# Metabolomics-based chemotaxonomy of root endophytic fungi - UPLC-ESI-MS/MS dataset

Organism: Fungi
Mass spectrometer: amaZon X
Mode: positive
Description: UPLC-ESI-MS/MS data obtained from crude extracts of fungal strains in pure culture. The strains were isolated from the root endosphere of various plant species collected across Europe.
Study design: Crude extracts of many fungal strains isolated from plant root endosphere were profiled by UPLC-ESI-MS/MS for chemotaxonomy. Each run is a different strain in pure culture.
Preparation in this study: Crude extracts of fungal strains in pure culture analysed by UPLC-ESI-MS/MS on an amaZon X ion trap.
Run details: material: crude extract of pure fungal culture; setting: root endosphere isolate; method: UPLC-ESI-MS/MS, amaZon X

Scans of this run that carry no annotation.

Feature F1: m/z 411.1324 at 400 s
(393.1081,1000),(391.1126,658),(375.1723,588),(392.1633,391),(333.1208,326),(351.1401,276),(365.1446,258),(347.0670,214),(394.1443,209),(329.2010,192),(376.1690,188),(335.1654,175),(353.1100,171),(337.1710,163)

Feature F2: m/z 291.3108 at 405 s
(273.0672,1000),(193.0227,348),(123.0828,339),(195.0009,291),(167.0250,160),(213.0449,150),(231.0500,130),(227.1638,128),(221.0198,104),(271.0620,99),(255.0929,82),(169.0877,80),(229.1042,76),(245.1339,73)

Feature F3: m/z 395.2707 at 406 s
(377.1589,1000),(378.1388,531),(349.2030,434),(375.1489,383),(255.1122,379),(335.1128,331),(359.2036,269),(293.0466,251),(333.1711,251),(319.1386,230),(301.1531,205),(291.1690,191),(337.1044,185),(243.0868,176)

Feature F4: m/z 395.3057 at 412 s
(377.1826,1000),(349.2115,357),(359.1464,342),(243.0817,278),(335.1531,199),(331.2131,195),(378.1727,194),(333.1671,181),(337.1562,180),(376.1379,180),(319.2007,169),(375.0887,165),(350.1870,155),(317.1260,118)

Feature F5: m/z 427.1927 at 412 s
(409.1364,1000),(391.1431,432),(367.1424,416),(349.1378,277),(410.1877,260),(381.1636,216),(321.1467,153),(339.1515,129),(399.1629,123),(245.1225,120),(392.1163,120),(407.1934,118),(363.1750,113),(303.1497,108)

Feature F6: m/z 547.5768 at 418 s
(420.0453,1000),(422.0275,351),(360.0184,223),(421.0573,153),(460.0509,126),(361.9689,101),(292.9722,94),(232.9479,93),(294.9474,54),(462.0065,50),(234.9734,44),(333.0266,37),(361.0551,32),(461.1365,21)

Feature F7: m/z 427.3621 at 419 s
(409.1357,1000),(391.1391,361),(399.1638,357),(381.1806,258),(410.1743,197),(369.1463,151),(408.1575,128),(382.1780,127),(259.1021,114),(349.1547,112),(243.0587,110),(367.1223,100),(407.1607,96),(321.1302,94)

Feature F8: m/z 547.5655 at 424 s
(420.0292,1000),(422.0172,336),(360.0179,240),(421.0272,141),(460.0491,115),(232.9222,103),(292.9825,74),(362.0392,73),(360.9887,57),(234.9061,51),(462.0007,38),(299.9832,35),(295.0165,33),(500.0981,23)

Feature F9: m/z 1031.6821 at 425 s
(547.0557,1000),(548.0393,231),(420.0455,161),(360.0158,33),(421.0115,21)

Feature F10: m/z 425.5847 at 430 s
(407.1784,1000),(408.1705,222),(409.1318,112),(389.1458,94),(319.1462,88),(347.1604,81),(391.1717,64),(281.1232,60),(363.1216,56),(383.0858,52),(390.1614,47),(273.1033,47),(269.1609,45),(329.1978,40)

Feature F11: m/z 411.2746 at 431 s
(393.1587,1000),(391.1463,511),(375.1720,411),(227.1280,242),(392.1614,221),(365.1696,217),(351.1437,157),(333.1722,156),(167.1073,141),(347.1664,133),(394.1442,132),(305.1887,131),(297.1505,113),(357.1510,95)

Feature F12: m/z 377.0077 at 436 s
(359.1826,1000),(331.1950,846),(357.1625,581),(341.1709,256),(347.1638,203),(315.1782,184),(329.1783,171),(319.1599,157),(358.1525,147),(360.1107,143),(333.1432,136),(317.1733,126),(332.1810,121),(313.1855,115)

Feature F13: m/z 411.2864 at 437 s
(391.1555,1000),(393.1455,778),(392.1522,662),(375.1193,348),(394.1085,140),(305.1740,121),(365.1284,119),(347.1773,110),(333.0622,98),(349.1512,83),(293.1075,73),(351.1921,73),(319.2506,64),(227.1313,63)

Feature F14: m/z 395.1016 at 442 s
(375.1563,1000),(377.1851,590),(376.1745,434),(333.1622,320),(331.1946,251),(357.1519,249),(347.1699,221),(349.2149,216),(359.1790,157),(243.1127,155),(335.1664,146),(319.2028,139),(351.1791,120),(348.2004,119)

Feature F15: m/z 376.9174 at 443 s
(359.1551,1000),(357.1566,886),(331.1874,851),(329.1725,603),(347.1857,488),(315.1368,462),(333.1852,345),(358.1657,257),(319.1359,205),(317.1677,198),(330.1646,178),(341.1552,165),(277.1232,153),(316.1322,150)

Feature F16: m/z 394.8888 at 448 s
(375.1595,1000),(377.1469,641),(347.1727,288),(376.1940,273),(243.1254,189),(333.1793,188),(359.1248,176),(349.1810,168),(357.1531,139),(335.1591,135),(331.1396,119),(317.1320,117),(241.1502,113),(255.1263,101)

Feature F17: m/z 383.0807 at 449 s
(363.1749,1000),(365.1369,725),(323.1861,376),(364.1667,336),(269.1027,333),(335.2556,312),(223.1157,285),(251.1254,281),(345.1190,280),(319.1973,275),(321.1534,263),(283.1271,246),(241.0745,240),(325.2260,227)

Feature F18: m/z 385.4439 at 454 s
(367.2162,1000),(368.2207,217),(349.1775,144),(339.2702,140),(321.2422,94),(201.1413,88),(337.2522,73),(350.2695,62),(215.2140,55),(340.3066,50),(231.0837,44),(187.1014,42),(291.1506,42),(163.0626,38)

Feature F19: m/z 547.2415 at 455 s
(385.2094,1000),(386.2069,216),(367.2061,125),(368.2357,37),(529.3501,32),(321.1936,23)

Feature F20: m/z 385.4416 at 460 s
(367.2024,1000),(349.2249,259),(368.2149,231),(366.2117,177),(339.2332,142),(321.2434,125),(337.2230,75),(350.1760,66),(213.1096,63),(215.1579,62),(231.1413,60),(187.0789,58),(199.1142,56),(311.1549,52)

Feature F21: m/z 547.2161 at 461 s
(385.2454,1000),(386.2503,220),(367.2112,130),(420.0130,79),(529.1665,52),(422.0421,41),(349.2569,37),(359.9849,26),(368.2250,26),(528.2486,22)

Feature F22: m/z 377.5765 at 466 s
(359.1658,1000),(331.1838,622),(317.1678,210),(341.1729,204),(360.1932,188),(332.2076,170),(319.1236,156),(269.0645,115),(223.1784,83),(313.1461,68),(287.1315,67),(358.1472,66),(303.1945,62),(281.1309,60)

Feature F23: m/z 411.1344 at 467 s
(391.1558,1000),(393.1656,972),(365.1365,474),(375.1776,438),(349.1652,421),(392.1956,360),(347.1651,301),(227.1138,255),(272.0763,204),(257.0390,189),(333.1553,188),(363.1118,169),(351.1538,164),(297.1027,158)

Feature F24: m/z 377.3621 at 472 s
(359.1921,1000),(331.1700,887),(341.1183,218),(332.1544,205),(360.1709,180),(317.1677,168),(349.1458,160),(319.1284,147),(303.1581,137),(291.1340,108),(333.2047,106),(275.1163,101),(335.1819,90),(279.1351,88)

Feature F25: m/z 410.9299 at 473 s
(391.1461,1000),(393.1826,997),(375.1628,623),(365.1578,521),(394.1366,333),(295.1449,278),(351.1496,275),(392.1350,262),(333.1079,262),(329.2444,213),(347.2480,203),(363.1886,194),(349.1218,192),(357.1193,178)

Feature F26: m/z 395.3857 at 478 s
(377.1655,1000),(349.1873,691),(241.1499,465),(243.1098,435),(335.1574,375),(359.1432,267),(307.1476,240),(331.1758,222),(333.2074,219),(317.1703,214),(291.1605,201),(378.1505,191),(350.1525,168),(289.1677,159)

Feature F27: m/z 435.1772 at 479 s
(417.1399,1000),(391.1884,821),(418.1836,278),(373.1908,266),(392.1979,220),(389.1581,144),(415.1815,134),(351.0529,80),(419.1159,59),(267.0717,52),(416.2148,49),(275.1186,46),(374.1700,45),(399.2457,43)

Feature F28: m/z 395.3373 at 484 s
(377.2062,1000),(349.1913,415),(359.1618,355),(243.1368,278),(331.1871,241),(335.1937,227),(375.1850,213),(307.1574,196),(378.1844,194),(241.1354,185),(293.1357,171),(333.1767,167),(291.1759,147),(351.1375,137)

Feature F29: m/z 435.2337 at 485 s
(391.2019,1000),(392.1857,324),(417.1729,290),(373.2274,135),(389.2002,110),(418.1977,92),(415.1321,54),(419.1736,45),(416.1588,45),(393.1854,42),(351.0985,42),(374.1487,40),(375.1698,32),(351.9884,20)

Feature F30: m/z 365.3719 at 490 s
(347.2051,1000),(279.1363,412),(348.2079,171),(251.1848,151),(225.1299,151),(261.1360,135),(319.1612,135),(243.1425,123),(305.1888,121),(337.2738,99),(329.2035,81),(267.1466,79),(213.1417,79),(280.1974,71)

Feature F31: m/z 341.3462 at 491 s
(213.1493,1000),(323.2126,999),(305.1793,622),(267.1948,450),(227.1692,444),(295.1677,409),(225.0730,338),(171.1164,290),(265.1547,244),(185.1048,241),(253.1305,208),(157.0810,191),(187.1138,171),(324.2143,171)

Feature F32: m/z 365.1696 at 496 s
(345.1710,1000),(335.1713,666),(277.0807,665),(347.1393,516),(121.0664,504),(243.1087,452),(157.0648,442),(241.1538,396),(317.1668,387),(307.1426,327),(319.1823,300),(323.1746,296),(251.1133,268),(249.2076,227)

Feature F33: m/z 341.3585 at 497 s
(323.2000,1000),(295.1938,872),(213.0821,735),(227.0942,575),(267.1836,575),(225.0894,500),(299.0797,467),(324.1614,436),(326.1513,409),(214.1485,357),(305.1886,340),(249.1019,288),(282.1232,283),(253.1036,277)

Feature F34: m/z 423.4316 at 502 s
(295.1327,1000),(351.1250,793),(405.1762,745),(369.0960,669),(403.2016,445),(406.2579,269),(223.1092,261),(404.2185,209),(355.0181,178),(278.1285,173),(277.1133,167),(393.1089,159),(407.2962,124),(397.2628,94)

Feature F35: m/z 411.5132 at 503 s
(393.1506,1000),(227.1066,413),(374.1127,354),(375.1561,316),(392.1704,279),(365.1539,174),(347.2435,169),(271.1284,122),(357.2666,120),(351.1778,112),(333.1568,110),(394.0926,109),(209.0563,100),(335.1105,90)

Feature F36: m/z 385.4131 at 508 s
(367.2175,1000),(349.2044,433),(368.2227,277),(215.1864,190),(339.2137,185),(337.2250,176),(201.1227,162),(185.1151,131),(149.0878,124),(321.1982,118),(350.2097,113),(239.2186,112),(219.1281,107),(255.1073,107)

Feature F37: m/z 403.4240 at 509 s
(385.2440,1000),(367.1931,638),(349.1988,231),(386.2544,189),(368.3042,120),(339.2620,104),(350.2304,94),(215.0551,76),(337.2286,75),(199.0898,62),(173.1050,52),(321.1500,49),(189.0261,49),(203.1231,46)

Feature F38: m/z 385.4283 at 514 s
(365.2170,1000),(367.2137,697),(349.2471,336),(366.2050,333),(231.1468,301),(337.2117,192),(368.2721,191),(339.2325,162),(213.1696,157),(319.2259,142),(201.1431,123),(321.2641,122),(215.1691,120),(267.1840,99)

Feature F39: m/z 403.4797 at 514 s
(385.2258,1000),(367.2632,693),(386.2029,198),(349.2172,190),(368.2560,145),(339.2711,68),(271.1403,48),(337.2168,47),(355.2783,46),(201.1561,44),(215.1510,41),(350.2137,39),(309.1743,35),(199.0993,35)

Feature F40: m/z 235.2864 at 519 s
(159.0819,1000),(191.0652,782),(189.1153,643),(175.1110,627),(185.0879,490),(157.1008,468),(147.0390,412),(203.0406,409),(207.1421,386),(176.0997,368),(131.0653,260),(217.0987,206),(133.0807,165),(179.0617,161)

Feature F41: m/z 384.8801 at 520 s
(365.2068,1000),(366.2202,341),(367.2295,260),(231.1200,182),(243.1094,181),(337.1970,168),(213.1245,88),(319.2557,76),(215.0836,74),(349.2842,74),(347.2820,73),(185.1317,54),(368.1827,53),(279.1308,53)

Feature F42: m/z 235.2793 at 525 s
(189.1115,1000),(191.1215,995),(159.0961,855),(175.0864,828),(203.0650,696),(185.0357,657),(176.0696,514),(157.0965,436),(147.0844,426),(193.1039,400),(151.0167,295),(139.0092,290),(217.0784,281),(207.0683,269)

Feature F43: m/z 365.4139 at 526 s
(347.1933,1000),(279.1371,475),(319.2291,457),(277.1376,427),(213.1576,303),(345.1774,284),(251.1570,281),(121.0977,275),(243.1281,269),(335.2393,232),(249.1431,201),(291.1790,201),(157.1266,191),(241.1607,190)

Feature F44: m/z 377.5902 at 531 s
(359.1402,1000),(331.1707,816),(332.2111,233),(360.1803,228),(341.1191,196),(319.1701,160),(317.1586,135),(315.1458,94),(279.1847,81),(283.1267,80),(299.1553,74),(305.1112,71),(335.1897,67),(313.1940,66)

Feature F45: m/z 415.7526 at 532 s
(119.0897,1000),(373.1119,466),(295.0816,403),(396.1387,322),(277.1588,229),(397.2158,219),(399.1872,216),(229.1218,189),(133.0186,168),(279.1381,145),(355.1537,141),(398.1829,127),(167.0616,117),(127.0130,98)

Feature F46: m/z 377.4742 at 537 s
(359.1522,1000),(331.1743,349),(360.1394,268),(341.1465,187),(313.1837,126),(332.1608,116),(263.1357,114),(317.2151,85),(342.1820,82),(261.1824,75),(349.1677,75),(333.1921,46),(277.1955,42),(315.1815,42)

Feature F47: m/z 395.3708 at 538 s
(377.1764,1000),(359.1906,341),(378.1772,236),(243.1237,150),(360.1642,133),(225.1136,106),(331.2037,101),(349.1732,45),(255.1380,43),(199.0917,42),(332.2160,34),(241.0954,31),(263.1539,30),(337.1230,27)

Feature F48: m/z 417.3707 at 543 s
(373.1506,1000),(374.1238,179),(399.1631,139),(371.1802,30),(375.2289,29),(400.1065,25)

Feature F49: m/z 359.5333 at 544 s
(341.1521,1000),(331.1610,459),(342.1371,386),(313.1498,227),(299.1538,180),(332.2000,149),(317.1466,149),(314.1761,120),(287.1641,107),(344.1354,102),(315.1318,98),(323.1695,96),(301.1586,85),(286.1137,85)

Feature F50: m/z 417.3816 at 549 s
(373.1697,1000),(374.1773,148),(268.1185,120),(399.1644,108),(184.0747,99),(269.1611,77),(119.1158,60),(267.0899,54),(397.1791,46),(375.1889,41),(294.9838,37),(211.0296,34),(229.0160,30),(197.0433,25)

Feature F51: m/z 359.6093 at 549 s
(275.1104,1000),(341.1591,862),(343.1642,247),(313.1640,191),(331.1660,187),(333.1711,174),(301.1023,164),(315.0931,140),(247.1329,127),(285.1389,126),(323.2830,125),(342.1952,121),(239.0860,117),(303.1291,108)

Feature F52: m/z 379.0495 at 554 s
(361.1790,1000),(293.1002,284),(362.1834,270),(333.1641,237),(275.1019,191),(319.1612,161),(343.1861,149),(247.1324,90),(334.2110,72),(359.2058,64),(287.1222,58),(276.1539,55),(239.1151,52),(294.1107,50)

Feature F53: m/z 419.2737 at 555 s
(268.1174,1000),(375.1826,773),(184.0388,691),(267.0923,538),(269.1166,393),(376.1420,251),(197.0069,240),(373.1432,234),(270.1386,135),(361.1209,125),(211.0853,124),(374.1711,89),(198.0254,61),(212.0889,59)

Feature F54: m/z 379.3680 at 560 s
(361.1541,1000),(337.1576,369),(293.1063,361),(362.1593,291),(275.1235,266),(333.2217,256),(319.2056,138),(343.1991,136),(305.1555,100),(359.1696,92),(294.1201,91),(338.1619,82),(331.2128,80),(344.1966,67)

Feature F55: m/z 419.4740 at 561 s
(403.1917,1000),(375.2007,515),(268.1152,252),(184.0056,227),(269.1412,200),(376.2101,141),(267.0931,128),(374.1843,79),(373.2459,78),(196.9555,73),(361.1473,51),(377.2472,45),(402.2973,39),(401.2122,37)

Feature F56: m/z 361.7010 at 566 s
(275.1064,1000),(343.1603,195),(276.0970,164),(333.2045,136),(247.1027,109),(315.1539,71),(319.1911,63),(325.2162,53),(344.1800,50),(277.1622,39),(301.1324,38),(239.0995,37),(299.1204,35),(201.1271,33)

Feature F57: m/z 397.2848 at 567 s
(379.1739,1000),(333.1896,505),(361.1803,419),(351.1609,350),(337.2068,188),(377.2216,169),(380.1972,134),(247.1554,109),(334.1862,93),(245.1438,88),(378.1470,74),(293.1418,57),(135.0927,55),(243.1355,52)

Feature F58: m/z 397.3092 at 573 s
(379.1808,1000),(333.1848,956),(351.1746,446),(361.1647,394),(334.1619,281),(247.1597,265),(380.1746,228),(135.1052,217),(245.1018,201),(293.0925,124),(337.2425,97),(249.0934,69),(362.1921,67),(248.0545,65)

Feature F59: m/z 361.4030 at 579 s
(275.1113,1000),(343.1868,281),(333.1242,145),(276.1074,139),(247.1031,123),(315.2313,105),(319.1805,73),(342.2646,68),(305.1260,64),(325.1762,58),(301.1984,56),(289.1273,54),(300.2141,53),(201.1000,50)

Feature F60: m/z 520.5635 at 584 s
(184.0443,1000),(502.3131,784),(503.3564,184),(185.0411,64),(504.3323,23)

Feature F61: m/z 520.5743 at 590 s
(184.0486,1000),(502.3047,785),(503.2899,211),(504.2987,52),(185.1031,34),(487.4191,24),(429.4925,21)

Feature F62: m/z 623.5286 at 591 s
(551.2670,1000),(423.1545,811),(569.1583,620),(495.2032,580),(477.1872,464),(441.2449,319),(424.1230,315),(369.1096,257),(606.1740,209),(570.2128,178),(544.1478,152),(351.1468,141),(277.0343,132),(552.2609,129)

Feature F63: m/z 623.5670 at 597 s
(606.3229,1000),(423.2149,933),(551.1637,741),(477.1814,736),(569.1780,718),(495.2260,715),(369.1412,448),(592.2988,382),(424.2208,325),(607.3378,309),(605.2418,274),(603.9845,251),(349.1073,240),(621.3422,203)

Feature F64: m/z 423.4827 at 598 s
(405.2170,1000),(387.2850,469),(270.1006,403),(379.2284,336),(406.2040,286),(253.1241,253),(377.2881,226),(407.2212,226),(271.1397,215),(171.0702,186),(404.1652,166),(362.2526,147),(404.3458,140),(173.0742,140)

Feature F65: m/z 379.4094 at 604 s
(361.1862,1000),(293.1057,304),(275.0938,263),(362.1673,241),(333.1565,140),(343.1406,115),(287.1434,107),(319.2548,102),(276.1127,76),(294.1116,69),(239.1134,63),(315.1475,61),(265.1054,52),(305.2188,51)

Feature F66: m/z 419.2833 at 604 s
(261.0639,1000),(375.2264,254),(211.0560,151),(268.0820,141),(269.1228,112),(263.0780,86),(260.1174,76),(184.0648,76),(267.0458,74),(401.2559,63),(261.9726,61),(391.1119,55),(280.9906,37),(347.1574,36)

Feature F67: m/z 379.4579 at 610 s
(361.1574,1000),(293.1393,490),(275.1311,295),(333.1755,293),(360.2102,219),(319.1852,185),(343.1453,150),(305.1656,146),(362.2468,146),(332.1844,135),(287.1628,109),(276.1117,91),(315.1691,73),(351.1936,66)

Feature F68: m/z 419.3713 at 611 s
(261.0497,1000),(268.0631,982),(375.1700,908),(269.1451,894),(184.0161,614),(356.3277,598),(401.1178,524),(267.1029,456),(373.1715,363),(399.2019,306),(211.1204,288),(400.1772,284),(197.0653,267),(376.3030,246)

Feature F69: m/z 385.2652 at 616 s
(367.2312,1000),(365.1996,303),(315.1965,189),(368.1539,157),(339.2370,152),(257.1990,137),(366.1997,129),(321.2425,122),(337.2111,114),(349.1957,110),(215.0734,103),(213.1579,89),(225.2290,84),(229.1764,81)

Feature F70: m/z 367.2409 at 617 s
(347.1860,1000),(321.1894,826),(349.2448,740),(319.2059,537),(307.1693,482),(265.2228,377),(348.1630,355),(305.1329,349),(243.0808,323),(267.1548,313),(225.1428,300),(311.1386,292),(187.1311,292),(215.1961,264)

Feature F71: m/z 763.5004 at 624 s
(719.3340,1000),(720.3069,385),(691.2371,384),(692.2529,239),(441.1877,196),(665.2782,176),(545.1490,160),(563.2335,105),(745.2478,95),(744.4738,92),(465.1829,81),(519.2408,78),(491.1176,75),(513.1792,67)

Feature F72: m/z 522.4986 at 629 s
(184.0255,1000),(504.3116,866),(505.3080,230),(185.0223,72),(506.3840,54),(434.3464,24),(506.0546,23)

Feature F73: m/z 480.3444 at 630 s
(339.2819,1000),(340.3124,249),(462.2706,149),(422.8797,65),(463.1606,57),(461.2136,54),(478.3493,47),(362.2833,36),(435.2075,29),(334.2994,26),(419.1577,25),(434.2588,24),(320.2707,22),(460.2757,22)

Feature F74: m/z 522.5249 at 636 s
(504.3176,1000),(184.0536,317),(505.3211,307),(506.3178,45)

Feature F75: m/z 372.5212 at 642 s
(300.2385,1000),(116.1121,604),(282.2650,428),(301.2747,335),(354.3271,322),(355.3278,184),(336.3550,154),(283.2489,132),(117.1246,96),(353.2339,91),(264.1281,47),(337.2889,38),(265.1867,28),(135.1782,26)

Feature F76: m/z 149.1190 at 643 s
(119.0528,1000)

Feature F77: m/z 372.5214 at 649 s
(283.2667,1000),(116.0936,326),(353.2029,300),(300.2420,298),(354.3282,228),(282.3012,209),(317.2625,146),(355.1044,131),(284.1936,104),(325.2202,100),(335.2098,84),(310.2371,75),(324.3968,54),(336.2769,49)

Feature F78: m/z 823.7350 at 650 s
(623.2645,1000),(769.2879,698),(569.1954,570),(751.3029,562),(677.2881,480),(423.2037,386),(695.3286,354),(624.2336,315),(770.3116,309),(477.2305,247),(678.2751,160),(424.2304,146),(752.3660,125),(551.1708,104)

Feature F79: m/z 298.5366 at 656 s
(279.1046,1000),(180.0086,590),(268.2405,556),(261.0255,353),(189.1156,328),(280.3148,316),(281.1265,287),(177.1170,268),(251.1470,224),(243.0848,151),(153.0515,114),(253.1464,110),(280.0371,26)

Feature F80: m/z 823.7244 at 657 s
(623.2410,1000),(805.3853,849),(467.1852,833),(803.3896,783),(751.2708,707),(677.3148,678),(804.4247,649),(769.3065,633),(569.2010,521),(624.2286,511),(423.1758,436),(695.3626,424),(419.0839,406),(785.3181,343)

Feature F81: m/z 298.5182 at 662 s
(280.0873,1000),(279.1520,786),(180.0596,598),(281.1508,167),(282.2720,95),(262.0844,93),(261.0999,88),(267.1403,80),(251.0682,80),(199.0146,75),(269.1467,74),(106.9345,65),(211.1158,64),(231.1579,63)

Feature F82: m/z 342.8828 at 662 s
(325.2361,1000),(215.1476,871),(323.1717,681),(227.1581,612),(269.1402,545),(307.2118,520),(229.1531,352),(287.1519,283),(187.1142,271),(173.1113,247),(159.0979,245),(268.1965,242),(267.2257,229),(201.1425,210)

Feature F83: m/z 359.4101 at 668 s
(341.1861,1000),(323.2001,505),(231.1281,292),(324.1885,225),(342.1789,187),(313.2174,151),(295.2311,122),(213.1332,122),(237.1419,77),(331.2274,71),(305.2406,66),(267.1135,65),(203.1740,62),(265.1141,60)

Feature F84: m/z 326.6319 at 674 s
(186.2157,1000),(307.1962,394),(187.2378,168),(308.2510,92),(255.1501,37),(253.0985,34),(251.1148,29),(215.0426,29),(227.1790,28),(184.2033,28),(213.0995,25),(201.0455,24),(237.0261,23),(269.1582,22)

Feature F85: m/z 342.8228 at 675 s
(325.1744,1000),(215.1785,659),(307.1750,588),(187.1513,309),(323.1811,296),(241.1756,266),(267.1584,260),(269.2292,212),(229.1881,204),(265.1380,197),(201.1462,183),(159.1206,180),(255.1895,165),(297.2094,163)

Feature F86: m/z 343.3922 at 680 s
(325.2187,1000),(323.1731,607),(307.2469,439),(227.1467,370),(269.2355,357),(215.0814,314),(297.2328,284),(229.1790,283),(187.1628,242),(324.1163,236),(109.0780,191),(247.1846,178),(173.0956,176),(265.2097,167)

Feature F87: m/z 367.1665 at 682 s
(321.2236,1000),(349.2240,949),(268.2032,456),(267.2090,452),(225.1484,330),(215.1618,315),(227.1647,280),(253.1762,268),(269.1833,255),(213.1763,239),(307.2250,234),(350.1948,211),(322.2523,190),(311.2014,174)

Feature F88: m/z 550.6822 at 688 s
(236.0567,1000),(237.0016,208),(532.2981,144),(238.0508,137),(531.2224,101),(294.1116,98),(171.0559,84),(239.0073,80),(167.1340,62),(533.1945,49),(504.2110,45),(423.2964,40),(522.3260,38),(295.0422,36)

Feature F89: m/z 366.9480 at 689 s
(321.1926,1000),(349.2106,812),(347.1805,567),(227.1691,543),(267.1957,434),(268.1666,410),(319.2287,322),(213.1326,316),(225.1111,310),(265.1580,307),(307.2007,289),(253.1802,275),(171.1001,263),(266.1696,262)

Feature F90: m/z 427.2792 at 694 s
(365.1633,1000),(407.2454,509),(409.2582,455),(408.1706,300),(366.1335,235),(410.2426,216),(354.2830,150),(283.1666,136),(389.1775,128),(324.3698,127),(303.1714,119),(301.1841,107),(367.1780,97),(189.1270,94)

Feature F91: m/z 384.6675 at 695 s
(365.2049,1000),(367.2397,440),(366.1986,259),(337.2089,230),(339.2160,120),(347.2331,111),(319.1782,98),(364.8901,91),(349.2076,88),(245.1068,87),(213.2070,74),(243.1737,70),(297.1651,66),(269.2232,63)
